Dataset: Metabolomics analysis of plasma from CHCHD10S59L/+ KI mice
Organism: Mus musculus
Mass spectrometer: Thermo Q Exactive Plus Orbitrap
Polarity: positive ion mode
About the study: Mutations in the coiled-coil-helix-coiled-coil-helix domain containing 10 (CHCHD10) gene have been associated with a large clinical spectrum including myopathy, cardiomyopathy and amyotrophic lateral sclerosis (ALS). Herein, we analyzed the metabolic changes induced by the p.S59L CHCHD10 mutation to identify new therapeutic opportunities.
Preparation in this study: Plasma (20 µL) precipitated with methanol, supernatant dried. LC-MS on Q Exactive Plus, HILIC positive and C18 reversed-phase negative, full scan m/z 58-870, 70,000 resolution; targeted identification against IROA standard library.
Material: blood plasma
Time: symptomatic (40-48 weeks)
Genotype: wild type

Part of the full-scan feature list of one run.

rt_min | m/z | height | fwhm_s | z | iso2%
1.24 | 263.238 | 6.5e6 | 5 | 1 | -
1.24 | 228.233 | 5.9e6 | 2 | 1 | -
1.24 | 480.215 | 4.2e6 | 3 | 1 | -
1.24 | 208.134 | 4.7e7 | 2 | 1 | -
1.25 | 298.275 | 2.4e7 | 3 | 1 | -
1.26 | 296.259 | 1.2e8 | 3 | 1 | 2
1.26 | 375.156 | 6.2e6 | 3 | 1 | -
1.26 | 333.207 | 4.0e6 | 6 | 1 | -
1.26 | 253.144 | 6.0e6 | 6 | 1 | -
1.27 | 278.249 | 7.9e6 | 3 | 1 | -
1.27 | 270.244 | 3.9e6 | 3 | 1 | -
1.27 | 478.199 | 1.5e7 | 4 | 1 | -
1.27 | 310.239 | 1.1e7 | 4 | 1 | -
1.27 | 292.228 | 6.8e6 | 4 | 1 | -
1.29 | 251.140 | 6.5e6 | 3 | - | -
1.29 | 254.212 | 9.7e6 | 3 | 1 | -
1.29 | 193.159 | 7.2e6 | 2 | 1 | -
1.29 | 175.149 | 5.8e6 | 2 | 1 | -
1.30 | 228.196 | 6.3e7 | 2 | 1 | 1
1.30 | 211.170 | 6.4e6 | 2 | 1 | -
1.30 | 312.254 | 4.4e6 | 6 | 1 | -
1.31 | 294.244 | 2.1e7 | 3 | 1 | -
1.31 | 214.181 | 1.5e7 | 2 | 1 | -
1.31 | 237.124 | 8.4e6 | 3 | 1 | -
1.31 | 343.166 | 4.5e6 | 3 | 1 | -
1.31 | 245.150 | 8.9e7 | 2 | 1 | 1
1.31 | 315.135 | 2.2e7 | 3 | 1 | 2
1.31 | 180.175 | 2.2e7 | 2 | 1 | -
1.31 | 208.170 | 6.6e6 | 2 | 1 | -
1.31 | 227.140 | 5.8e6 | 2 | 1 | -
1.32 | 226.181 | 2.5e8 | 2 | 1 | -
1.32 | 244.191 | 8.5e7 | 2 | 1 | 1
1.32 | 198.186 | 1.9e7 | 2 | 1 | -
1.32 | 326.233 | 7.1e6 | 2 | 1 | -
1.32 | 163.148 | 5.9e6 | 2 | 1 | -
1.32 | 285.124 | 4.5e6 | 3 | 1 | -
1.32 | 200.165 | 4.5e7 | 2 | 1 | -
1.32 | 540.236 | 8.0e6 | 3 | 1 | 7
1.32 | 183.138 | 7.6e6 | 2 | 1 | -
1.33 | 212.165 | 2.2e7 | 2 | 1 | -
1.33 | 301.119 | 8.0e6 | 4 | 1 | -
1.33 | 256.191 | 5.6e6 | 2 | 1 | -
1.33 | 186.149 | 1.4e7 | 1 | 1 | -
1.33 | 342.229 | 4.3e6 | 2 | 1 | -
1.34 | 210.149 | 1.0e8 | 2 | 1 | -
1.34 | 228.160 | 8.5e7 | 2 | 1 | -
1.34 | 182.154 | 8.3e7 | 2 | 1 | -
1.34 | 147.117 | 3.2e7 | 2 | 1 | -
1.34 | 165.128 | 2.9e7 | 2 | 1 | -
1.34 | 123.117 | 8.3e6 | 2 | - | -
1.34 | 135.117 | 7.6e6 | 1 | 1 | -
1.34 | 121.102 | 5.6e6 | 3 | 1 | -
1.34 | 168.139 | 5.2e6 | 2 | - | -
1.34 | 181.123 | 4.0e6 | 2 | - | -
1.34 | 198.149 | 6.2e7 | 2 | 1 | -
1.34 | 216.160 | 1.6e7 | 2 | 1 | -
1.34 | 152.144 | 1.0e7 | 2 | 1 | -
1.34 | 196.134 | 4.4e6 | 2 | - | -
1.34 | 79.055 | 1.0e7 | 1 | 1 | -
1.34 | 202.144 | 5.0e6 | 3 | - | -
1.35 | 155.107 | 1.6e8 | 3 | 1 | 1
1.35 | 119.086 | 1.6e7 | 3 | 1 | -
1.35 | 105.070 | 1.5e7 | 3 | 1 | -
1.35 | 117.070 | 1.5e7 | 1 | - | -
1.35 | 212.092 | 1.2e7 | 2 | 1 | -
1.35 | 184.134 | 1.1e7 | 2 | 1 | -
1.35 | 361.140 | 1.1e7 | 2 | - | -
1.35 | 297.145 | 4.7e6 | 3 | - | -
1.35 | 172.133 | 4.4e8 | 3 | 1 | -
1.35 | 142.123 | 2.6e8 | 3 | 1 | -
1.35 | 124.113 | 2.4e8 | 3 | 1 | -
1.35 | 109.102 | 2.2e8 | 3 | 1 | -
1.35 | 171.149 | 2.0e7 | 2 | - | -
1.35 | 137.096 | 1.9e7 | 3 | 1 | -
1.35 | 154.123 | 1.3e7 | 2 | 1 | -
1.35 | 81.071 | 1.0e7 | 3 | 1 | -
1.35 | 93.071 | 8.3e6 | 3 | - | -
1.35 | 100.113 | 7.7e6 | 3 | - | -
1.35 | 151.087 | 6.2e6 | 2 | 1 | -
1.35 | 115.055 | 3.9e6 | 3 | - | -
1.36 | 170.118 | 1.3e9 | 3 | 1 | -
1.36 | 188.129 | 2.8e8 | 3 | 1 | 1
1.36 | 125.097 | 9.1e7 | 3 | 1 | -
1.36 | 153.091 | 8.3e7 | 3 | 1 | -
1.36 | 107.086 | 7.5e7 | 3 | 1 | 3
1.36 | 152.107 | 6.9e7 | 3 | 1 | -
1.36 | 118.066 | 6.4e7 | 3 | 1 | -
1.36 | 135.081 | 6.0e7 | 3 | 1 | -
1.36 | 67.055 | 2.6e7 | 3 | 1 | -
1.36 | 97.102 | 1.2e7 | 3 | 1 | -
1.36 | 83.086 | 7.3e6 | 3 | 1 | -
1.36 | 171.115 | 6.8e6 | 3 | - | -
1.36 | 111.081 | 6.6e6 | 3 | 1 | -
1.36 | 91.055 | 6.6e6 | 3 | 1 | -
1.36 | 214.144 | 5.3e6 | 9 | 1 | -
1.36 | 355.264 | 4.3e6 | 2 | 1 | -
1.36 | 325.249 | 1.2e8 | 2 | 1 | 3
1.36 | 173.118 | 4.0e7 | 3 | 1 | -
1.36 | 158.118 | 3.4e7 | 4 | 1 | -
1.36 | 95.086 | 3.1e7 | 3 | 1 | -
1.36 | 341.244 | 3.1e7 | 3 | 1 | 3
1.36 | 141.091 | 1.4e7 | 4 | 1 | -
1.36 | 171.102 | 1.2e7 | 3 | - | -
1.36 | 426.323 | 9.3e6 | 2 | 1 | -
1.36 | 757.295 | 7.3e6 | 3 | 1 | -
1.36 | 308.223 | 7.1e6 | 2 | - | -
1.36 | 127.112 | 4.6e6 | 3 | - | -
1.36 | 339.229 | 4.5e6 | 3 | - | -
1.36 | 132.081 | 4.3e6 | 2 | - | -
1.37 | 210.111 | 2.0e7 | 5 | 1 | -
1.37 | 311.234 | 1.8e7 | 3 | 1 | -
1.37 | 803.301 | 4.0e7 | 6 | 1 | 14
1.37 | 343.260 | 1.3e7 | 3 | 1 | -
1.38 | 327.229 | 4.1e6 | 3 | 1 | -
1.39 | 326.379 | 6.6e6 | 2 | 1 | -
1.39 | 231.106 | 4.4e6 | 4 | 1 | -
1.40 | 160.134 | 1.6e7 | 8 | - | -
1.42 | 615.187 | 5.0e6 | 7 | - | -
1.42 | 146.081 | 4.9e6 | 2 | - | -
1.44 | 616.179 | 2.0e8 | 7 | 1 | 8
1.45 | 614.183 | 1.3e7 | 7 | - | -
1.45 | 795.238 | 9.7e6 | 5 | 1 | 13
1.46 | 146.081 | 4.9e6 | 1 | - | -
1.47 | 669.182 | 6.0e6 | 3 | 1 | 33
1.47 | 105.034 | 2.8e7 | 9 | 1 | -
1.47 | 180.066 | 2.3e7 | 9 | 1 | -
1.49 | 146.060 | 5.1e6 | 10 | - | -
1.53 | 260.150 | 4.9e6 | 14 | 1 | -
1.55 | 220.119 | 1.3e8 | 6 | 1 | 1
1.55 | 202.108 | 9.8e6 | 6 | - | -
1.55 | 287.197 | 7.8e6 | 8 | 1 | -
1.55 | 246.134 | 6.0e6 | 16 | 1 | -
1.55 | 226.144 | 5.6e6 | 18 | 1 | -
1.55 | 130.087 | 7.8e6 | 28 | - | -
1.55 | 184.097 | 7.5e6 | 7 | 1 | -
1.55 | 242.139 | 5.1e6 | 7 | 1 | -
1.61 | 113.035 | 1.8e7 | 11 | 1 | -
1.61 | 218.139 | 4.1e6 | 8 | 1 | -
1.65 | 123.056 | 2.8e7 | 9 | - | -
1.65 | 146.082 | 6.7e6 | 21 | - | -
1.65 | 144.066 | 5.3e6 | 8 | 1 | -
1.70 | 156.102 | 2.3e7 | 10 | 1 | -
1.70 | 139.076 | 4.0e6 | 12 | 1 | -
1.71 | 618.158 | 4.1e6 | 4 | 1 | 9
1.74 | 186.113 | 2.7e7 | 7 | 1 | -
1.75 | 124.113 | 8.8e6 | 1 | 1 | -
1.75 | 325.250 | 5.4e6 | 1 | 1 | -
1.75 | 650.184 | 4.4e6 | 3 | 1 | 8
1.76 | 266.114 | 4.0e6 | 6 | 1 | -
1.76 | 159.052 | 7.5e6 | 11 | 1 | -
1.76 | 153.041 | 6.4e6 | 12 | - | -
1.76 | 116.046 | 4.0e6 | 11 | - | -
1.78 | 170.118 | 8.5e7 | 2 | 1 | -
1.78 | 188.129 | 1.6e7 | 2 | 1 | -
1.78 | 142.123 | 1.4e7 | 2 | - | -
1.78 | 124.113 | 1.1e7 | 1 | 1 | -
1.78 | 153.066 | 6.6e6 | 6 | 1 | 4
1.78 | 125.097 | 5.3e6 | 2 | - | -
1.81 | 115.051 | 2.3e7 | 7 | 1 | -
1.82 | 133.061 | 1.4e7 | 7 | 1 | -
1.82 | 90.056 | 9.1e6 | 7 | 1 | -
1.84 | 121.040 | 8.1e7 | 8 | 1 | -
1.86 | 61.041 | 1.5e8 | 10 | 1 | -
1.88 | 170.118 | 2.8e7 | 2 | - | -
1.88 | 188.129 | 5.1e6 | 2 | - | -
1.91 | 214.156 | 1.2e7 | 15 | 1 | -
1.91 | 172.097 | 9.6e6 | 6 | 1 | -
1.91 | 154.123 | 1.1e7 | 13 | - | -
1.92 | 142.123 | 5.3e6 | 2 | - | -
1.92 | 171.150 | 2.2e7 | 16 | - | -
1.92 | 124.113 | 5.4e6 | 2 | 1 | -
1.95 | 139.051 | 2.2e8 | 8 | 1 | -
1.95 | 153.041 | 7.5e6 | 14 | 1 | 19
1.96 | 169.036 | 4.2e7 | 14 | 1 | -
2.00 | 239.150 | 4.1e6 | 11 | 1 | 3
2.06 | 224.084 | 6.6e6 | 6 | 1 | 32
2.13 | 137.046 | 4.8e7 | 15 | 1 | -
2.16 | 154.050 | 4.0e6 | 9 | - | -
2.19 | 153.066 | 7.0e6 | 9 | - | -
2.22 | 338.051 | 4.9e6 | 28 | - | -
2.22 | 446.055 | 4.2e6 | 25 | - | -
2.23 | 238.100 | 4.4e7 | 3 | 1 | 32
2.23 | 125.016 | 4.6e6 | 3 | 1 | 30
2.23 | 207.058 | 3.9e6 | 3 | 1 | 32
2.26 | 122.097 | 1.1e7 | 19 | 1 | -
2.28 | 170.118 | 9.5e6 | 2 | 1 | -
2.34 | 339.229 | 1.1e7 | 3 | 1 | 2
2.34 | 291.065 | 4.3e6 | 5 | 1 | 4
2.35 | 74.097 | 6.8e6 | 3 | 1 | -
2.35 | 157.134 | 5.5e6 | 4 | 1 | -
2.35 | 376.125 | 4.6e6 | 6 | 1 | 3
2.36 | 242.139 | 8.9e7 | 5 | 1 | 1
2.36 | 151.112 | 9.5e6 | 5 | 1 | -
2.36 | 168.139 | 8.7e6 | 5 | 1 | -
2.36 | 133.102 | 8.7e6 | 5 | 1 | -
2.36 | 109.102 | 6.0e6 | 5 | 1 | -
2.36 | 179.107 | 4.5e6 | 5 | 1 | -
2.36 | 225.113 | 4.4e6 | 5 | 1 | -
2.36 | 245.150 | 1.0e7 | 5 | 1 | -
2.36 | 196.134 | 9.1e6 | 5 | 1 | -
2.36 | 243.123 | 6.5e6 | 5 | 1 | -
2.36 | 171.150 | 6.3e6 | 6 | 1 | -
2.36 | 287.197 | 6.3e6 | 2 | 1 | -
2.36 | 240.079 | 3.9e6 | 5 | - | -
2.36 | 283.176 | 9.3e6 | 5 | 1 | -
2.36 | 300.203 | 4.9e6 | 5 | 1 | -
2.36 | 276.109 | 4.5e6 | 3 | 1 | -
2.42 | 289.177 | 4.0e6 | 9 | 1 | -
2.54 | 180.087 | 1.3e7 | 13 | 1 | 1
2.54 | 342.141 | 1.1e7 | 1 | 1 | -
2.54 | 198.098 | 1.8e7 | 13 | - | -
2.54 | 85.029 | 6.8e6 | 15 | 1 | -
2.54 | 145.050 | 6.5e6 | 14 | 1 | -
2.56 | 126.022 | 4.4e6 | 7 | - | -
2.58 | 180.033 | 1.0e7 | 6 | 1 | 5
2.65 | 241.083 | 1.5e7 | 5 | 1 | 1
2.65 | 300.145 | 4.8e6 | 9 | - | -
2.65 | 204.087 | 1.1e7 | 13 | - | -
2.65 | 295.133 | 7.9e6 | 10 | 1 | 5
2.65 | 238.094 | 4.1e6 | 8 | - | -
2.65 | 186.077 | 4.4e6 | 13 | 1 | -
2.66 | 160.076 | 1.5e7 | 10 | 1 | -
2.66 | 226.083 | 1.3e7 | 9 | 1 | -
2.66 | 138.055 | 6.6e6 | 11 | 1 | -
2.67 | 344.229 | 8.1e6 | 9 | 1 | -
2.67 | 228.124 | 4.1e6 | 8 | 1 | -
2.68 | 206.045 | 4.0e6 | 9 | - | -
2.70 | 162.076 | 1.6e7 | 2 | 1 | -
2.70 | 180.087 | 1.2e7 | 2 | 1 | -
2.71 | 342.141 | 2.9e7 | 2 | 1 | 3
2.72 | 112.051 | 1.6e7 | 9 | 1 | -
2.73 | 245.075 | 7.5e6 | 8 | - | -
2.77 | 223.093 | 1.4e7 | 11 | 1 | -
2.79 | 134.082 | 8.3e6 | 13 | - | -
2.82 | 162.076 | 2.2e7 | 2 | 1 | -
2.82 | 180.087 | 1.4e7 | 2 | 1 | -
2.82 | 144.066 | 7.2e6 | 26 | 1 | -
2.82 | 342.141 | 3.7e7 | 2 | 1 | 2
2.83 | 533.327 | 6.9e6 | 7 | 1 | 4
2.86 | 240.079 | 9.8e6 | 29 | - | -
2.89 | 238.100 | 4.1e6 | 12 | - | -
2.90 | 339.229 | 3.4e7 | 29 | 1 | 2
2.90 | 214.156 | 1.1e7 | 22 | - | -
2.90 | 388.255 | 9.6e6 | 18 | 1 | 3
2.90 | 217.119 | 4.6e6 | 8 | 1 | -
2.90 | 154.123 | 5.7e6 | 21 | 1 | -
2.92 | 166.073 | 1.2e7 | 14 | 1 | -
2.92 | 171.150 | 1.1e7 | 22 | - | -
2.92 | 374.180 | 4.9e6 | 15 | 1 | 4
2.94 | 139.051 | 1.1e7 | 12 | - | -
2.94 | 162.076 | 2.2e7 | 9 | 1 | -
2.99 | 172.134 | 5.3e6 | 55 | 1 | -
3.02 | 150.059 | 4.3e6 | 12 | - | -
3.03 | 190.050 | 6.2e6 | 14 | - | -
3.07 | 130.050 | 3.0e7 | 6 | 1 | -
3.07 | 84.045 | 5.6e6 | 6 | - | -
3.08 | 312.120 | 8.8e6 | 7 | 1 | 2
3.08 | 214.119 | 6.2e6 | 9 | - | -
3.12 | 231.135 | 7.8e6 | 8 | 1 | -
3.15 | 86.061 | 5.0e6 | 13 | 1 | -
3.22 | 244.093 | 2.2e7 | 18 | 1 | 1
3.22 | 238.100 | 7.6e6 | 6 | - | -
3.22 | 488.183 | 6.8e6 | 13 | 1 | 3
3.24 | 487.180 | 3.3e7 | 13 | - | -
3.24 | 432.282 | 5.5e6 | 20 | - | -
3.25 | 120.066 | 1.9e7 | 12 | 1 | -
3.30 | 471.185 | 1.6e7 | 12 | 1 | 4
3.31 | 112.051 | 1.1e8 | 19 | 1 | -
3.31 | 174.077 | 4.2e6 | 8 | - | -
3.32 | 162.076 | 1.4e7 | 2 | 1 | 1
3.32 | 342.141 | 1.3e7 | 3 | 1 | 3
3.37 | 170.082 | 3.3e7 | 6 | 1 | 1
3.39 | 455.190 | 5.7e6 | 13 | - | -
3.48 | 126.067 | 6.1e6 | 19 | - | -
3.48 | 228.098 | 6.1e6 | 17 | - | -
3.51 | 341.158 | 7.3e6 | 7 | - | -
3.63 | 114.067 | 2.9e8 | 19 | 1 | -
3.63 | 227.126 | 1.3e7 | 15 | 1 | -
3.70 | 402.214 | 4.4e6 | 21 | 1 | -
3.76 | 201.984 | 6.2e6 | 14 | - | -
3.88 | 217.119 | 8.4e6 | 10 | - | -
3.93 | 130.087 | 4.0e6 | 104 | - | -
4.01 | 184.064 | 4.7e6 | 12 | 1 | 5
4.19 | 189.088 | 1.5e7 | 6 | 1 | -
4.19 | 130.050 | 5.4e6 | 7 | - | -
4.21 | 195.096 | 2.0e7 | 5 | 1 | 1
4.37 | 229.101 | 5.0e6 | 12 | - | -
4.39 | 228.106 | 5.2e6 | 7 | 1 | 8
4.39 | 187.079 | 1.9e7 | 7 | 1 | 1
4.43 | 130.098 | 5.3e6 | 17 | - | -
4.44 | 303.200 | 4.0e6 | 36 | - | -
4.46 | 302.197 | 2.5e7 | 41 | - | -
4.48 | 178.142 | 4.7e6 | 36 | - | -
4.51 | 793.156 | 7.8e6 | 3 | 1 | 31
4.51 | 400.085 | 6.0e6 | 4 | - | -
4.51 | 792.155 | 4.7e6 | 2 | - | -
4.51 | 179.065 | 9.1e6 | 22 | - | -
4.53 | 138.039 | 2.3e7 | 22 | - | -
4.53 | 156.049 | 5.4e6 | 22 | - | -
4.54 | 269.062 | 4.1e6 | 20 | - | -
4.55 | 394.077 | 5.4e6 | 19 | - | -
4.61 | 382.061 | 3.5e7 | 22 | - | -
4.61 | 388.069 | 1.4e7 | 20 | - | -
4.61 | 384.056 | 4.4e6 | 22 | - | -
4.62 | 632.091 | 4.0e6 | 21 | - | -
4.62 | 173.057 | 9.7e6 | 27 | - | -
4.62 | 263.054 | 8.4e6 | 22 | - | -
4.62 | 150.041 | 5.1e6 | 21 | - | -
4.66 | 108.012 | 8.8e6 | 28 | - | -
4.70 | 132.030 | 3.1e7 | 26 | - | -
4.71 | 257.045 | 9.0e6 | 23 | - | -
4.75 | 251.037 | 1.5e7 | 23 | 1 | 2
4.75 | 507.075 | 5.1e6 | 21 | 1 | -
4.76 | 126.022 | 2.8e8 | 28 | 1 | 5
4.77 | 757.107 | 4.1e6 | 21 | - | -
4.97 | 198.168 | 4.0e6 | 9 | 1 | -
4.98 | 74.097 | 7.4e6 | 31 | 1 | -
5.04 | 192.160 | 3.6e7 | 32 | 1 | -
5.12 | 146.093 | 4.7e7 | 23 | - | -
5.24 | 134.118 | 4.8e6 | 20 | - | -
5.50 | 167.093 | 9.2e6 | 4 | - | -
5.51 | 167.093 | 1.0e7 | 3 | 1 | 1
5.51 | 150.113 | 7.0e6 | 192 | - | -
5.58 | 178.108 | 1.4e7 | 123 | - | -
5.59 | 148.097 | 8.2e6 | 63 | - | -
5.61 | 342.141 | 7.8e6 | 11 | 1 | 3
5.62 | 130.087 | 5.9e6 | 70 | - | -
5.62 | 120.081 | 4.0e6 | 18 | 1 | -
5.62 | 287.234 | 8.1e6 | 4 | 1 | 1
5.62 | 146.060 | 6.7e6 | 10 | 1 | -
5.62 | 118.066 | 4.1e6 | 11 | 1 | -
5.63 | 188.071 | 8.3e7 | 11 | 1 | -
5.63 | 166.087 | 4.2e6 | 20 | - | -
5.63 | 205.098 | 4.4e7 | 11 | 1 | -
5.63 | 132.102 | 4.1e6 | 39 | - | -
5.65 | 248.126 | 4.9e6 | 11 | - | -
5.65 | 146.082 | 4.3e6 | 54 | - | -
5.73 | 385.037 | 1.3e7 | 7 | - | -
5.73 | 317.049 | 4.8e6 | 7 | 1 | -
5.74 | 249.062 | 4.0e7 | 8 | 1 | 1
5.81 | 202.180 | 1.4e7 | 7 | 1 | -
5.85 | 364.122 | 7.4e6 | 12 | - | -
5.85 | 319.151 | 6.4e6 | 12 | - | -
5.90 | 216.923 | 5.8e6 | 13 | - | -
6.00 | 120.081 | 4.4e6 | 5 | - | -
6.06 | 294.940 | 2.2e7 | 27 | - | -
6.06 | 228.956 | 6.3e6 | 27 | - | -
6.09 | 226.952 | 4.9e8 | 28 | - | -
6.09 | 158.964 | 1.7e8 | 28 | 1 | -
6.11 | 430.915 | 1.4e8 | 27 | - | -
6.11 | 362.927 | 1.0e8 | 27 | - | -
6.11 | 227.955 | 1.7e7 | 28 | - | -
6.12 | 635.881 | 6.4e6 | 25 | - | -
6.17 | 498.902 | 8.0e7 | 27 | 1 | -
6.17 | 736.860 | 7.1e6 | 24 | - | -
6.17 | 363.931 | 6.1e6 | 26 | - | -
6.17 | 771.857 | 5.3e6 | 25 | - | -
6.17 | 804.848 | 1.0e7 | 24 | - | -
6.20 | 634.878 | 5.6e7 | 26 | - | -
6.20 | 566.890 | 7.0e7 | 26 | 1 | 4
6.20 | 702.866 | 4.5e7 | 25 | 1 | 5
6.20 | 770.854 | 4.3e7 | 24 | - | -
6.20 | 200.090 | 8.0e6 | 22 | 1 | -
6.20 | 172.095 | 6.0e6 | 18 | - | -
6.21 | 90.977 | 1.9e8 | 28 | - | -
6.21 | 431.918 | 9.5e6 | 26 | - | -
6.21 | 838.842 | 1.6e7 | 24 | 1 | 5
6.26 | 346.026 | 7.7e6 | 6 | 1 | 2
6.27 | 210.051 | 2.2e7 | 6 | 1 | -
6.27 | 166.087 | 1.4e7 | 7 | 1 | -
6.27 | 120.081 | 1.5e7 | 6 | - | -
6.28 | 260.186 | 6.2e6 | 3 | 1 | -
6.30 | 516.004 | 6.5e6 | 6 | 1 | -
6.30 | 583.992 | 4.0e6 | 6 | - | -
6.32 | 176.066 | 1.2e8 | 5 | 1 | -
6.32 | 312.041 | 4.5e7 | 5 | 1 | 1
6.32 | 448.017 | 6.4e6 | 5 | 1 | 3
6.32 | 244.054 | 5.2e6 | 5 | 1 | -
6.32 | 216.923 | 5.2e6 | 5 | - | -
6.32 | 380.029 | 4.1e6 | 5 | - | -
6.34 | 226.046 | 1.2e7 | 3 | 1 | -
6.34 | 122.097 | 8.3e6 | 8 | - | -
6.34 | 362.021 | 4.6e6 | 4 | 1 | -
6.35 | 248.126 | 4.7e6 | 3 | 1 | -
6.38 | 202.180 | 5.5e7 | 2 | 1 | -
6.50 | 226.046 | 1.3e7 | 11 | 1 | 1
6.52 | 182.082 | 1.8e7 | 12 | 1 | -
6.55 | 165.055 | 6.2e6 | 12 | - | -
6.56 | 136.076 | 7.6e6 | 12 | - | -
6.58 | 132.102 | 1.5e8 | 13 | 1 | -
6.58 | 86.097 | 1.1e8 | 12 | 1 | -
6.59 | 786.604 | 4.6e6 | 5 | 1 | 26
6.61 | 192.040 | 1.3e7 | 3 | 1 | 8
6.61 | 242.020 | 4.1e6 | 3 | 1 | 7
6.63 | 208.014 | 1.4e7 | 9 | 1 | -
6.64 | 257.994 | 7.8e6 | 10 | 1 | -
6.66 | 190.912 | 4.6e6 | 15 | - | -
6.68 | 274.874 | 1.4e7 | 15 | - | -
6.68 | 442.798 | 4.4e6 | 14 | 1 | 38
6.69 | 542.733 | 1.6e7 | 12 | - | -
